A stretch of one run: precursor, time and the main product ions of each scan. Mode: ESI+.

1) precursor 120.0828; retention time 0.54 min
• 45.9948   2
• 47.0223   2
• 72.9576   2
• 75.9383   2
• 78.9681   2
• 81.9239   2
• 86.8833   2
• 91.0541   25
• 92.0541   5
• 92.8771   2
• 93.0570   4
• 94.1245   2
• 101.8962   2
• 102.0447   12
• 102.0655   4
• 102.9826   2
• 103.0535   100
• 104.0555   18
• 110.1199   2
• 117.0544   4
• 118.0645   15
• 120.0788   13

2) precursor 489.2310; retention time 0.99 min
• 102.0574   31
• 110.0655   33
• 116.0715   25
• 129.0983   24
• 132.1008   26
• 146.0620   28
• 148.0587   25
• 155.0756   24
• 157.0596   32
• 168.0665   25
• 177.0466   28
• 181.0627   40
• 186.1237   30
• 187.0668   29
• 187.1047   57
• 187.1390   36
• 188.0682   92
• 189.1267   36
• 195.0709   25
• 203.1057   35
• 205.0948   36
• 212.0907   25
• 215.1392   23
• 217.0782   26
• 217.0951   43
• 226.0813   27
• 226.1231   27
• 227.0925   23
• 229.1196   33
• 229.1566   26
• 230.1344   33
• 244.0920   100
• 270.0952   27
• 295.1363   23
• 355.1518   24
• 359.1176   33

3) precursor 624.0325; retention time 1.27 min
• 125.9912   1
• 245.9356   1
• 269.9355   1
• 289.9380   2
• 290.9267   2
• 291.9396   1
• 329.9525   1
• 331.9509   3
• 333.9524   2
• 351.9572   1
• 393.9701   5
• 413.9724   3
• 415.9725   2
• 455.9885   3
• 457.9838   2
• 475.9937   4
• 477.9883   8
• 540.0041   17
• 540.0900   1
• 541.0096   4
• 558.0140   5
• 622.0281   100
• 624.0370   2

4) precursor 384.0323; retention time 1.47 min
• 55.9169   11
• 102.0499   10
• 102.9967   10
• 105.9759   14
• 110.0706   15
• 122.0309   18
• 126.0564   12
• 130.0437   12
• 153.0746   10
• 153.9970   15
• 154.0486   21
• 156.0142   12
• 162.0511   11
• 163.0346   12
• 166.0846   11
• 170.0292   11
• 171.1482   15
• 174.0215   100
• 175.9875   12
• 176.0139   15
• 182.0778   10
• 183.1552   13
• 187.1065   16
• 189.0837   39
• 203.9771   13
• 207.0623   10
• 231.0434   14
• 235.1298   10
• 237.9672   34
• 244.1997   11
• 254.9891   22
• 263.0219   13
• 270.0934   12
• 275.1312   11
• 296.1977   11
• 322.1698   15

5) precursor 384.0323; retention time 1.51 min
• 105.9759   40
• 110.0718   19
• 120.0829   45
• 120.8335   16
• 120.9929   18
• 126.0572   22
• 129.0698   15
• 130.0496   22
• 136.0775   22
• 154.0009   29
• 157.1084   18
• 166.0861   15
• 173.0872   30
• 174.0200   100
• 177.0571   16
• 185.0332   19
• 185.1647   25
• 187.0521   17
• 189.0804   19
• 189.1373   15
• 197.1233   19
• 199.0697   20
• 217.9942   20
• 226.9929   35
• 231.0455   21
• 231.1051   18
• 232.1144   16
• 237.9645   43
• 254.9945   15
• 256.9926   17
• 280.7481   15
• 293.1112   17
• 295.1930   16
• 296.1973   17
• 321.0017   34
• 331.2143   17

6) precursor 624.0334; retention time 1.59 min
• 125.9892   1
• 269.9360   2
• 289.9422   2
• 290.9256   1
• 291.9378   1
• 311.9471   1
• 331.9509   2
• 336.9488   1
• 351.9554   2
• 352.9428   1
• 353.9546   1
• 354.9431   1
• 393.9681   4
• 411.9814   1
• 413.9732   3
• 415.9695   2
• 416.9644   1
• 455.9855   3
• 456.9911   1
• 457.9774   1
• 475.9901   4
• 477.9875   8
• 478.9892   1
• 540.0059   16
• 541.0026   3
• 558.0109   5
• 622.0292   100
• 624.0328   3

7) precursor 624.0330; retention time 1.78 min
• 125.9895   1
• 206.9681   1
• 269.9332   2
• 289.9414   2
• 291.9386   1
• 311.9472   1
• 331.9535   3
• 349.9595   1
• 351.9602   1
• 352.9492   1
• 393.9690   4
• 395.9691   1
• 413.9755   2
• 415.9760   3
• 455.9882   4
• 457.9815   1
• 475.9936   4
• 477.9871   8
• 478.9882   2
• 540.0072   17
• 541.0009   1
• 558.0159   5
• 622.0288   100
• 624.0306   4

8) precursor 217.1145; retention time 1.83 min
• 73.9525   5
• 110.0709   5
• 112.9924   5
• 116.0529   5
• 116.9949   5
• 117.0681   7
• 118.0674   11
• 122.0955   5
• 127.0488   8
• 128.0503   6
• 128.9384   5
• 129.0492   6
• 130.0637   12
• 131.0005   6
• 133.9311   5
• 136.9244   6
• 142.0585   6
• 143.0716   18
• 143.9507   7
• 144.0199   5
• 144.0788   100
• 145.0664   5
• 145.0852   17
• 153.0674   5
• 154.0601   5
• 155.0531   6
• 156.0948   5
• 157.0001   5
• 159.0892   5
• 167.1157   6
• 170.0579   5
• 171.0236   5
• 175.0318   5
• 194.9458   5
• 198.0428   5
• 200.9233   5

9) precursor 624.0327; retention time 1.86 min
• 125.9912   2
• 186.9617   1
• 274.9307   2
• 289.9426   2
• 291.9357   1
• 311.9487   1
• 331.9579   2
• 349.9640   2
• 351.9578   3
• 353.9506   1
• 393.9703   5
• 395.9647   1
• 413.9778   2
• 415.9707   4
• 455.9855   3
• 457.9778   1
• 475.9923   3
• 477.9902   4
• 478.9893   1
• 540.0073   18
• 541.0122   3
• 558.0141   7
• 622.0290   100
• 624.0326   4

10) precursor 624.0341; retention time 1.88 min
• 186.9605   1
• 243.9367   1
• 248.9143   1
• 248.9779   1
• 269.9371   2
• 274.9331   2
• 331.9516   2
• 333.9500   1
• 351.9596   2
• 353.9548   1
• 393.9695   4
• 413.9784   4
• 415.9741   3
• 455.9859   3
• 457.9820   1
• 475.9937   4
• 477.9888   7
• 478.9869   1
• 540.0062   18
• 541.0116   3
• 558.0144   6
• 559.0114   1
• 622.0284   100
• 624.0332   2

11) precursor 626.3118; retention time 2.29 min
• 102.0688   7
• 130.0467   7
• 167.1199   10
• 171.0774   17
• 171.1795   7
• 172.0779   8
• 187.0360   8
• 189.0831   19
• 195.1071   10
• 213.0968   7
• 216.1340   10
• 248.9168   9
• 272.0980   8
• 284.1228   9
• 286.1414   59
• 287.1400   7
• 337.2016   8
• 352.9580   10
• 379.0938   9
• 380.7133   11
• 394.9773   9
• 395.0211   8
• 416.9798   9
• 429.2375   8
• 449.1358   8
• 456.2108   24
• 456.9848   8
• 457.2135   16
• 477.0003   8
• 478.9848   10
• 479.9477   8
• 541.0000   12
• 560.0145   8
• 622.0215   8
• 623.0298   100
• 624.0372   44

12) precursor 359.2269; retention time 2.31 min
• 109.0652   14
• 129.0664   37
• 129.1057   40
• 131.0665   14
• 136.0764   39
• 138.0893   37
• 145.0762   16
• 155.0834   21
• 155.1150   21
• 159.0913   17
• 162.0923   14
• 165.0628   24
• 171.0424   16
• 173.0981   21
• 182.1285   44
• 183.1134   100
• 188.1032   19
• 195.1125   19
• 196.1427   34
• 197.1288   55
• 199.0680   16
• 199.1028   30
• 200.1403   35
• 201.1222   33
• 202.1248   14
• 213.1578   14
• 214.1541   27
• 215.1363   35
• 222.1160   14
• 223.0917   14
• 224.1408   16
• 227.1055   24
• 229.1584   20
• 272.1655   17
• 341.2183   18
• 357.1967   15

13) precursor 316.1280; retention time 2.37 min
• 102.0852   9
• 105.0035   8
• 110.0720   29
• 114.0906   22
• 120.0461   10
• 120.0634   9
• 120.0804   16
• 121.0602   8
• 121.0806   8
• 129.0996   12
• 133.0584   9
• 139.0562   9
• 142.0798   8
• 143.0818   28
• 143.1141   15
• 149.1166   8
• 150.1086   8
• 155.0758   14
• 155.1203   15
• 159.1124   100
• 171.0688   20
• 173.1280   19
• 176.0642   15
• 177.0229   9
• 182.0413   8
• 187.0061   9
• 188.1141   10
• 193.0672   10
• 199.1812   15
• 202.1012   9
• 208.0978   9
• 213.1316   10
• 219.1398   9
• 224.1320   9
• 253.1646   10
• 295.1843   9

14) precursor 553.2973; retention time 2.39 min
• 110.0700   28
• 129.1004   22
• 136.0772   22
• 139.0821   22
• 144.0665   23
• 145.0590   17
• 145.0906   18
• 147.0737   20
• 155.0823   39
• 164.1024   19
• 172.1093   17
• 177.0536   21
• 183.1455   38
• 186.0669   24
• 201.0896   19
• 211.1085   24
• 214.1256   24
• 229.1182   25
• 244.1721   20
• 267.1552   21
• 268.1270   27
• 271.1041   18
• 274.1049   29
• 286.1817   35
• 295.1663   19
• 306.1932   18
• 320.1632   23
• 334.1555   17
• 341.1806   19
• 353.2245   27
• 354.2146   32
• 381.2130   20
• 456.2425   40
• 485.2278   17
• 551.2906   18
• 553.2962   100

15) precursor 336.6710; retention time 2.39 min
• 104.0539   24
• 107.0442   17
• 109.0797   22
• 119.0480   30
• 119.0659   14
• 124.0860   100
• 126.0982   14
• 129.0648   20
• 136.0743   61
• 140.0700   15
• 142.9746   17
• 156.0722   14
• 156.9977   21
• 157.1293   22
• 158.0328   14
• 158.1366   16
• 160.0846   16
• 166.1104   19
• 169.0925   15
• 170.0915   74
• 171.0954   22
• 174.0689   15
• 175.1172   16
• 175.8560   14
• 177.8120   28
• 183.1502   25
• 188.0685   54
• 188.0951   27
• 189.0750   25
• 244.1681   30
• 263.1080   20
• 270.1127   22
• 274.0676   14
• 281.1187   27
• 299.1312   19
• 326.0710   14

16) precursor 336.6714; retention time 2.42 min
• 91.0551   16
• 109.0696   16
• 110.0553   14
• 119.0510   33
• 120.0794   50
• 124.0864   100
• 127.9156   17
• 134.0261   14
• 136.0751   59
• 147.0471   15
• 157.1411   32
• 158.1394   19
• 159.0916   20
• 166.1001   19
• 170.0933   51
• 175.1006   14
• 180.1249   15
• 181.1272   23
• 185.0992   27
• 185.1677   15
• 186.0899   15
• 187.0958   19
• 188.0676   25
• 219.0200   15
• 229.1503   23
• 233.1333   23
• 235.1274   15
• 249.1482   18
• 257.1515   15
• 270.9502   20
• 274.1860   15
• 277.0008   15
• 281.1206   21
• 289.1502   15
• 290.1888   15
• 299.1449   30

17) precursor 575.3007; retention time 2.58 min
• 102.0520   17
• 129.0720   18
• 136.0762   14
• 155.0790   17
• 157.0945   16
• 181.0650   15
• 185.0882   16
• 185.1643   16
• 187.0699   15
• 188.1111   14
• 197.1296   15
• 199.0692   19
• 203.0670   23
• 203.1020   23
• 204.0882   15
• 212.1038   32
• 215.1374   53
• 216.0988   34
• 225.1201   16
• 226.0812   17
• 229.1196   21
• 230.0777   14
• 230.1146   18
• 231.0945   80
• 232.0998   18
• 243.1322   24
• 244.0896   100
• 244.1319   20
• 245.0975   17
• 251.1095   14
• 252.1368   15
• 266.1173   18
• 274.1023   15
• 329.1755   25
• 357.1716   50
• 358.1764   20

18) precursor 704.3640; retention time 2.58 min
• 126.0508   26
• 127.0856   27
• 129.0995   39
• 155.0800   100
• 171.0717   21
• 171.1091   17
• 185.0952   15
• 186.0802   13
• 186.1219   27
• 189.0850   39
• 190.0890   14
• 204.0856   18
• 226.1226   15
• 242.1157   30
• 243.1272   16
• 252.1327   26
• 253.1263   13
• 268.1281   17
• 341.2082   14
• 342.1027   14
• 349.1880   22
• 375.8338   15
• 380.2027   14
• 396.1938   16
• 397.1686   18
• 398.1978   34
• 421.2137   17
• 441.2002   17
• 511.2652   13
• 527.2501   17
• 584.2733   15
• 618.7974   40
• 619.3112   23
• 627.3365   13
• 653.3262   16
• 697.2936   18

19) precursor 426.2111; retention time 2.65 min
• 110.0709   34
• 120.0439   14
• 120.0814   21
• 122.0659   18
• 129.0995   46
• 130.0491   14
• 130.0848   35
• 136.0735   44
• 137.0769   14
• 140.0729   14
• 147.1129   36
• 157.0612   14
• 167.0810   19
• 169.0613   16
• 172.0578   14
• 174.0910   19
• 178.0638   14
• 181.0592   28
• 195.0829   15
• 199.0688   28
• 209.1276   15
• 213.1260   22
• 217.0818   82
• 217.1189   14
• 226.1522   17
• 232.0909   16
• 237.1217   73
• 244.1665   100
• 245.0756   16
• 245.1716   19
• 264.0965   14
• 265.1179   19
• 267.0769   16
• 268.0816   15
• 282.1332   18
• 347.1181   18

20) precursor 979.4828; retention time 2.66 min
• 126.0787   6
• 127.0551   8
• 138.0542   14
• 139.0622   8
• 168.0682   14
• 169.1336   6
• 186.0733   12
• 204.0875   38
• 231.0407   6
• 301.1581   13
• 313.1593   9
• 339.1980   6
• 350.1797   5
• 367.1421   7
• 367.1944   13
• 368.2057   5
• 392.6935   6
• 397.2258   6
• 422.2076   7
• 424.2157   5
• 425.2278   7
• 426.1895   8
• 455.2281   5
• 497.2736   6
• 535.5989   5
• 552.2786   6
• 667.3431   27
• 668.3443   19
• 679.3395   24
• 680.3427   17
• 724.1757   6
• 736.3604   7
• 739.3949   5
• 976.0963   5
• 977.4665   6
• 979.4820   100

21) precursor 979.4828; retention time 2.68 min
• 113.0532   10
• 117.0895   9
• 126.0545   20
• 136.0558   9
• 138.0553   24
• 168.0647   25
• 168.1064   10
• 186.0721   24
• 204.0851   36
• 205.0943   14
• 216.1048   10
• 227.1356   9
• 231.1008   12
• 301.1596   12
• 339.2054   13
• 357.1477   10
• 366.1439   18
• 367.1953   14
• 368.1919   12
• 424.2194   16
• 426.2310   9
• 438.2224   19
• 495.2455   14
• 497.2593   10
• 498.2966   10
• 562.3066   9
• 667.3309   27
• 668.3350   23
• 669.3231   10
• 679.3422   13
• 736.3475   10
• 795.3947   10
• 877.8293   10
• 904.4220   10
• 977.4703   9
• 979.4830   100

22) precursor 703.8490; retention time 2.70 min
• 127.0851   14
• 129.1014   26
• 143.0803   9
• 143.1153   20
• 155.0810   16
• 169.0966   8
• 170.0709   10
• 171.0749   30
• 171.1113   8
• 186.1236   18
• 189.0871   100
• 190.0916   9
• 226.1151   16
• 257.1577   11
• 285.1597   8
• 300.1111   9
• 317.1806   11
• 323.1742   8
• 325.1587   12
• 339.1672   18
• 341.1760   8
• 374.1951   8
• 387.2311   8
• 396.1872   16
• 397.1734   16
• 493.2293   8
• 524.7575   9
• 525.2192   12
• 533.7601   15
• 534.2676   13
• 534.7607   9
• 556.2717   8
• 618.7964   32
• 619.2940   28
• 619.8007   12
• 653.3315   16

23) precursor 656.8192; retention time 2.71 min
• 127.0887   28
• 130.0846   17
• 138.0571   16
• 144.0599   21
• 155.0808   100
• 168.0762   19
• 169.0972   50
• 171.0709   20
• 186.1247   61
• 203.0994   21
• 204.0865   51
• 205.0838   19
• 208.1094   18
• 209.0930   20
• 211.1081   19
• 214.1166   51
• 215.1307   23
• 226.1174   25
• 229.1149   30
• 242.1458   26
• 244.1256   58
• 256.1285   16
• 286.1444   22
• 287.1362   19
• 301.1464   90
• 302.1501   23
• 327.2025   38
• 351.1776   26
• 399.2003   16
• 436.2347   17
• 439.1951   23
• 455.2552   16
• 535.2704   19
• 575.2545   16
• 585.2656   17
• 656.8238   17

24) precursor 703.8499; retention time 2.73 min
• 127.0860   18
• 129.1012   57
• 143.1170   26
• 155.0792   20
• 171.0744   30
• 171.1133   12
• 172.0753   10
• 186.1226   22
• 189.0851   97
• 190.0884   14
• 226.1189   23
• 228.0944   9
• 257.1628   11
• 268.1284   15
• 285.1619   12
• 298.1375   9
• 300.1157   15
• 317.1775   11
• 339.1657   28
• 340.1633   10
• 371.1547   9
• 387.2196   8
• 396.1894   21
• 397.1720   10
• 493.2355   14
• 507.2374   9
• 525.2388   11
• 533.7557   22
• 538.2974   10
• 556.2634   12
• 581.2568   10
• 618.8002   100
• 619.2970   68
• 619.8031   22
• 620.2951   8
• 653.3244   17

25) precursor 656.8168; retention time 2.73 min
• 126.0525   20
• 127.0868   69
• 131.0801   18
• 138.0537   31
• 139.0820   17
• 141.1013   26
• 155.0809   62
• 169.0967   35
• 170.1149   18
• 171.0796   17
• 183.1483   17
• 186.1229   54
• 198.1242   24
• 204.0892   21
• 212.1114   17
• 214.1167   100
• 226.1175   32
• 229.1188   36
• 242.1447   23
• 244.1281   60
• 284.1213   20
• 286.1425   26
• 301.1519   61
• 302.1488   31
• 308.1382   19
• 310.1736   18
• 313.1507   20
• 327.2029   36
• 339.2059   19
• 379.1735   21
• 384.1476   20
• 409.2158   26
• 436.2473   26
• 436.2760   24
• 493.2611   20
• 656.8242   31

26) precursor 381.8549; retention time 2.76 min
• 93.0442   5
• 95.0621   6
• 110.0709   86
• 111.0702   9
• 112.0868   9
• 117.0648   11
• 120.0796   25
• 127.0485   15
• 129.1008   6
• 130.0661   6
• 136.0365   6
• 136.0740   9
• 145.0578   11
• 155.0446   6
• 156.0754   100
• 166.0586   6
• 166.0849   5
• 172.0723   12
• 173.1284   15
• 185.0992   6
• 188.1007   6
• 198.0868   9
• 199.1049   15
• 208.1146   5
• 209.1358   5
• 216.0982   7
• 218.1136   6
• 221.1238   8
• 227.1020   20
• 229.1554   5
• 237.1334   9
• 244.1622   7
• 255.1412   8
• 287.1477   17
• 304.1692   6
• 338.1876   7

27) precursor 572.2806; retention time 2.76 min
• 110.0702   71
• 120.0798   15
• 129.0999   12
• 133.0572   13
• 145.0580   15
• 156.0762   100
• 157.0797   20
• 167.0779   16
• 173.1263   42
• 185.1198   15
• 186.0831   15
• 187.1075   13
• 199.0695   12
• 199.1789   24
• 200.1419   12
• 201.1230   19
• 213.1128   12
• 227.1383   15
• 229.0850   14
• 229.1180   13
• 229.1523   13
• 230.1135   29
• 231.0967   25
• 237.1299   14
• 243.1322   12
• 245.1796   12
• 255.1386   25
• 256.1493   13
• 259.0973   18
• 266.1373   12
• 330.1378   12
• 362.1679   16
• 366.1669   14
• 397.1919   12
• 402.1596   13
• 572.2782   26

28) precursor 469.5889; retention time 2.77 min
• 98.0560   26
• 110.0714   26
• 116.0772   21
• 127.0856   100
• 129.1004   39
• 143.0764   21
• 143.1172   47
• 155.0795   92
• 156.0833   19
• 171.0768   50
• 181.1001   25
• 183.0718   19
• 183.1147   18
• 185.0939   28
• 186.1213   19
• 189.0821   48
• 195.0776   18
• 195.1135   18
• 198.1201   20
• 199.0519   19
• 216.1234   20
• 217.1151   39
• 226.1152   19
• 228.0849   18
• 245.1053   23
• 255.1395   24
• 272.1163   19
• 272.1689   22
• 300.1244   38
• 302.1401   48
• 311.1697   19
• 335.1666   28
• 368.1903   25
• 396.1778   28
• 428.1980   19
• 466.2874   30

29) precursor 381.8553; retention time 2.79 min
• 95.0597   9
• 110.0700   100
• 112.0875   17
• 117.0665   10
• 119.0491   8
• 120.0793   20
• 127.0483   15
• 129.0997   25
• 132.0827   9
• 136.0766   19
• 143.0838   11
• 145.0600   14
• 156.0754   82
• 157.0758   14
• 157.1350   9
• 159.0935   15
• 170.0934   13
• 171.0745   11
• 172.0706   10
• 173.1275   40
• 174.1317   14
• 182.0787   9
• 192.0744   11
• 199.1058   16
• 202.1263   9
• 221.1262   11
• 227.1020   12
• 237.1309   17
• 244.1640   12
• 249.1269   13
• 255.1401   14
• 262.1597   9
• 287.1489   14
• 288.1462   10
• 304.1737   8
• 341.2093   13

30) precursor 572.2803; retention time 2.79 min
• 110.0707   57
• 155.0829   20
• 156.0738   100
• 157.0837   31
• 157.1333   17
• 161.0959   22
• 171.0752   23
• 173.0893   18
• 173.1261   87
• 183.1079   18
• 185.1220   27
• 186.0892   23
• 187.1077   27
• 199.1035   22
• 201.1234   25
• 213.0941   23
• 217.1197   19
• 229.1141   34
• 229.1574   21
• 230.1114   24
• 231.1734   17
• 242.1052   19
• 243.0992   17
• 255.1487   44
• 272.1191   19
• 277.1194   18
• 285.1533   31
• 325.1987   18
• 341.1768   24
• 395.1865   17
• 402.1478   17
• 449.1827   21
• 470.2637   19
• 471.2215   17
• 489.2649   17
• 518.2283   19

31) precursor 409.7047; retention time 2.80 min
• 102.0573   40
• 110.0739   19
• 120.0783   71
• 121.0840   24
• 129.1011   35
• 130.0687   22
• 130.0865   48
• 136.0752   32
• 138.0910   23
• 143.1160   28
• 144.0782   21
• 147.0441   21
• 147.1096   28
• 155.0810   29
• 155.1172   31
• 159.0902   100
• 164.1049   25
• 165.0558   17
• 170.0579   21
• 171.1161   21
• 183.1125   29
• 200.1363   35
• 201.0845   26
• 214.1947   20
• 227.0677   22
• 233.1617   21
• 244.1269   19
• 245.0778   18
• 270.1548   32
• 272.1240   24
• 274.1319   17
• 284.1393   21
• 298.1580   18
• 316.1122   23
• 316.1663   20
• 333.1912   23

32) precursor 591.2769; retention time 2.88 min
• 102.0600   15
• 110.0719   16
• 120.0807   17
• 141.1009   47
• 148.0578   18
• 169.0941   100
• 170.0998   22
• 183.1086   21
• 187.0721   21
• 188.1031   14
• 205.0847   15
• 213.1200   15
• 215.1383   14
• 217.0750   14
• 230.1106   14
• 230.1319   14
• 240.1348   39
• 243.1342   19
• 245.0631   14
• 258.1438   14
• 270.1151   22
• 277.1147   35
• 278.1168   25
• 286.1429   13
• 288.1151   16
• 301.1958   13
• 316.1671   17
• 337.1921   19
• 348.1505   15
• 352.1450   20
• 359.2069   21
• 372.1862   17
• 401.2100   17
• 505.2589   17
• 520.2427   15
• 591.2736   21

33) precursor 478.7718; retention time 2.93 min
• 110.0674   23
• 129.1040   42
• 130.1056   13
• 136.0733   24
• 141.1006   14
• 155.0845   18
• 157.0598   17
• 157.1292   19
• 171.0767   29
• 173.0911   15
• 183.1470   27
• 191.0645   13
• 197.1264   19
• 197.1654   15
• 198.1246   23
• 199.1054   22
• 213.1456   14
• 217.1161   100
• 218.1184   15
• 225.1163   15
• 226.1178   98
• 227.1189   16
• 235.0737   13
• 237.0876   20
• 243.1450   25
• 245.0829   13
• 263.1418   13
• 282.1397   13
• 315.1574   13
• 325.1884   38
• 344.1582   14
• 383.1800   13
• 394.2097   14
• 395.2196   14
• 412.2152   14
• 465.2735   13

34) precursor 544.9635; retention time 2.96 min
• 110.0670   16
• 115.0869   15
• 120.0780   21
• 126.0539   17
• 127.0856   28
• 129.0686   15
• 129.1012   18
• 155.0813   25
• 171.0752   16
• 173.1248   20
• 177.0535   100
• 178.0562   17
• 181.1040   20
• 183.1128   16
• 186.0884   21
• 187.0712   27
• 187.1102   25
• 188.1091   21
• 195.1097   19
• 197.1276   18
• 198.0859   25
• 198.1219   23
• 201.1198   36
• 215.1375   34
• 227.1118   16
• 229.1112   19
• 229.1356   16
• 229.1557   17
• 245.0780   25
• 254.1490   31
• 263.1049   15
• 283.1392   33
• 309.1909   21
• 509.2316   23
• 521.0431   16
• 543.2753   16

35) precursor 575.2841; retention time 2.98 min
• 115.0846   36
• 126.0533   28
• 143.0811   30
• 143.1162   44
• 155.0818   37
• 171.0760   69
• 171.1132   46
• 172.0734   28
• 173.1279   42
• 181.0997   28
• 187.1068   39
• 189.0835   76
• 197.1267   38
• 200.1360   29
• 204.0951   41
• 217.0816   100
• 226.1192   72
• 243.1278   27
• 245.1132   30
• 259.0867   36
• 268.1310   36
• 284.1212   58
• 285.1559   38
• 301.1524   68
• 311.1850   28
• 316.1794   37
• 325.1499   30
• 339.1644   32
• 346.1209   80
• 358.1786   51
• 368.1833   41
• 396.1880   66
• 397.1968   33
• 471.2171   78
• 472.2297   34
• 509.2380   71

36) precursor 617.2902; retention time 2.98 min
• 120.0885   42
• 127.0862   27
• 128.0718   39
• 136.0761   33
• 138.0520   33
• 147.0813   28
• 155.0796   57
• 156.0769   31
• 169.0928   29
• 171.0755   100
• 197.1227   29
• 211.1090   41
• 226.1141   42
• 229.1208   31
• 231.0971   32
• 244.1282   87
• 268.1280   54
• 288.1263   34
• 300.1215   69
• 301.1577   48
• 302.1534   34
• 310.1754   29
• 325.1489   37
• 357.1333   37
• 362.1667   40
• 371.2119   29
• 399.1932   38
• 414.1957   73
• 436.2177   28
• 438.2034   36
• 456.2156   30
• 457.2205   27
• 511.2466   72
• 535.2488   28
• 567.2474   38
• 568.2690   37

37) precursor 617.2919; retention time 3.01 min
• 120.0804   35
• 136.0749   35
• 141.1015   51
• 143.0820   32
• 155.0811   56
• 156.0771   70
• 171.0754   40
• 183.1151   30
• 184.1126   29
• 187.0697   33
• 187.1069   31
• 215.1058   36
• 215.1338   39
• 228.1307   38
• 230.0782   36
• 244.1282   55
• 244.1559   32
• 256.1247   30
• 268.1270   63
• 300.1199   100
• 300.1587   29
• 325.1444   34
• 339.2077   38
• 351.1518   34
• 369.1661   33
• 371.1928   36
• 383.1896   29
• 389.1303   34
• 399.1896   36
• 414.1980   43
• 422.2214   29
• 438.2065   35
• 455.9772   31
• 511.2482   57
• 512.2595   37
• 540.0134   30

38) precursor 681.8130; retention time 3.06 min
• 136.0757   32
• 143.0804   26
• 148.0596   61
• 149.0592   34
• 155.0820   38
• 171.0765   57
• 172.0759   31
• 187.0701   36
• 187.0994   29
• 205.0820   53
• 212.1136   30
• 215.1374   26
• 249.1611   33
• 268.1283   54
• 268.1618   27
• 285.1558   37
• 294.1077   32
• 300.1173   100
• 312.1865   28
• 322.1028   28
• 362.1650   35
• 371.1869   42
• 373.1677   76
• 374.1768   39
• 381.1814   30
• 399.1880   37
• 438.2005   28
• 482.6876   26
• 495.7379   27
• 513.2040   26
• 528.2868   28
• 535.2489   25
• 543.2370   57
• 544.2472   40
• 640.2969   60
• 641.3018   41

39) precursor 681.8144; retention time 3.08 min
• 102.0581   26
• 130.0499   66
• 136.0711   33
• 141.1021   41
• 143.0821   35
• 148.0614   54
• 155.0813   51
• 159.0758   37
• 169.0984   31
• 170.0436   47
• 171.0745   100
• 187.0724   26
• 205.0819   45
• 226.1180   37
• 247.1040   27
• 266.1216   36
• 268.1299   33
• 269.1319   39
• 272.1212   27
• 300.1206   46
• 301.1151   34
• 339.1634   28
• 357.1357   42
• 371.1928   29
• 373.1722   42
• 399.1869   98
• 434.2565   27
• 438.2023   40
• 456.2135   41
• 496.2298   28
• 535.2531   56
• 543.2413   72
• 553.2526   38
• 622.0351   37
• 640.2931   53
• 641.3021   26

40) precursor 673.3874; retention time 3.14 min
• 116.0681   27
• 129.1007   31
• 155.1161   27
• 173.1275   64
• 183.1138   31
• 186.0867   34
• 189.1189   42
• 201.1215   53
• 211.1387   26
• 227.1706   40
• 228.1347   27
• 229.1186   27
• 230.1103   23
• 240.1319   31
• 255.1720   28
• 257.1594   78
• 258.1473   73
• 269.1282   24
• 285.1559   100
• 312.1859   22
• 339.2142   44
• 340.2000   24
• 356.2307   36
• 358.2076   30
• 368.1882   72
• 383.2227   25
• 384.2178   60
• 386.2053   60
• 387.2089   34
• 457.2698   36
• 467.2649   77
• 473.2768   31
• 485.2698   51
• 556.3530   22
• 655.3613   23
• 673.3881   32

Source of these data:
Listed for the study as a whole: Homo sapiens, Rattus norvegicus
Acquired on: maXis
Preparation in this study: Stool extracts, C18 reversed-phase UHPLC, Bruker maXis Impact QTOF, positive polarity LC-MS/MS.
Material: stool
Method: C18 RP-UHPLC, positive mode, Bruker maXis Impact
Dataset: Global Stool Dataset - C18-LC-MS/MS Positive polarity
